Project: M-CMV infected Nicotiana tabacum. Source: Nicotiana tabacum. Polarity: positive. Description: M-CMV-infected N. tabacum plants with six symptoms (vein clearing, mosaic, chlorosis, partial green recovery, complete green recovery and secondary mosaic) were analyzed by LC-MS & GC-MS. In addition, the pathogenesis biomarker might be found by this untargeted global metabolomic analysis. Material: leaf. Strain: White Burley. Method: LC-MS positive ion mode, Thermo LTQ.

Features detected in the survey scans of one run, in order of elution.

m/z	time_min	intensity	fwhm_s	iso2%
622.6	5.05	1.8e4	8	-
868.9	5.05	1.8e4	9	-
854.7	5.05	1.8e4	3	-
447.3	5.05	1.7e4	2	-
575.3	5.05	1.6e4	7	-
469.6	5.05	1.5e4	7	-
903.8	5.05	1.5e4	5	-
961.0	5.05	1.5e4	5	-
774.9	5.05	1.4e4	6	-
302.4	5.06	7.2e4	2	-
989.8	5.06	6.7e4	2	-
293.2	5.06	6.0e4	2	-
401.6	5.06	5.0e4	3	-
403.3	5.06	4.8e4	2	-
945.0	5.06	4.4e4	2	-
408.5	5.06	4.4e4	3	-
643.6	5.06	4.0e4	2	-
790.7	5.06	3.9e4	5	-
815.8	5.06	2.9e4	4	-
713.4	5.06	2.8e4	9	-
939.6	5.06	2.8e4	3	-
979.0	5.06	2.7e4	4	-
421.4	5.06	2.7e4	3	-
879.9	5.06	2.5e4	9	-
877.8	5.06	2.2e4	4	-
943.1	5.06	1.9e4	3	-
988.9	5.06	1.8e4	4	-
822.3	5.06	1.7e4	7	-
606.8	5.06	1.7e4	2	-
820.7	5.06	1.7e4	13	-
416.4	5.06	1.6e4	5	-
663.7	5.06	1.6e4	5	-
703.8	5.06	1.5e4	3	-
938.0	5.06	1.5e4	3	-
641.5	5.06	1.5e4	4	-
571.7	5.06	3.5e4	3	-
638.1	5.06	3.4e4	4	-
794.7	5.06	2.7e4	5	-
891.1	5.06	1.8e4	5	-
523.3	5.06	1.5e4	4	-
735.6	5.06	1.4e4	6	-
639.4	5.07	6.5e4	2	-
356.5	5.07	6.2e4	2	-
634.5	5.07	3.5e4	3	-
913.9	5.07	3.5e4	3	-
864.7	5.07	2.8e4	3	-
892.9	5.07	2.7e4	10	-
626.4	5.07	2.6e4	4	-
690.7	5.07	2.2e4	3	-
944.0	5.07	2.0e4	5	-
849.6	5.07	1.9e4	3	-
825.5	5.07	1.9e4	10	-
931.8	5.07	1.9e4	6	-
829.8	5.07	1.8e4	5	-
524.4	5.07	1.6e4	9	-
600.5	5.07	1.6e4	7	-
390.7	5.07	1.5e4	3	-
422.4	5.07	1.4e4	2	-
653.4	5.07	1.4e4	3	-
649.4	5.07	1.4e4	4	-
561.5	5.07	1.4e4	8	-
633.7	5.08	3.3e4	3	-
904.9	5.08	2.9e4	4	-
603.6	5.08	2.8e4	3	-
487.8	5.08	2.6e4	5	-
598.3	5.08	2.5e4	2	-
840.8	5.08	2.3e4	5	-
870.8	5.08	2.3e4	3	-
897.9	5.08	2.2e4	7	-
952.9	5.08	2.1e4	10	-
718.1	5.08	2.1e4	6	-
491.3	5.08	2.0e4	3	-
493.5	5.08	1.8e4	6	-
605.5	5.08	1.7e4	12	-
922.0	5.08	1.7e4	5	-
617.0	5.08	1.7e4	3	-
636.7	5.08	1.6e4	3	-
934.9	5.08	1.5e4	4	-
659.7	5.09	5.7e4	4	-
961.7	5.09	4.5e4	2	-
979.8	5.09	3.9e4	5	-
490.5	5.09	3.8e4	3	-
911.9	5.09	3.5e4	2	-
957.0	5.09	2.8e4	4	-
986.8	5.09	2.7e4	3	-
926.8	5.09	2.2e4	7	-
714.6	5.09	2.1e4	4	-
953.7	5.09	2.0e4	3	-
584.6	5.09	1.9e4	6	-
848.6	5.09	1.6e4	7	-
681.3	5.09	1.5e4	4	-
748.6	5.09	1.5e4	4	-
659.4	5.09	6.4e4	4	-
371.3	5.09	5.1e4	2	-
567.4	5.09	4.9e4	2	-
376.3	5.09	4.7e4	3	-
945.8	5.09	4.2e4	5	-
674.7	5.09	3.3e4	3	-
545.6	5.09	2.8e4	4	-
292.3	5.09	2.8e4	3	-
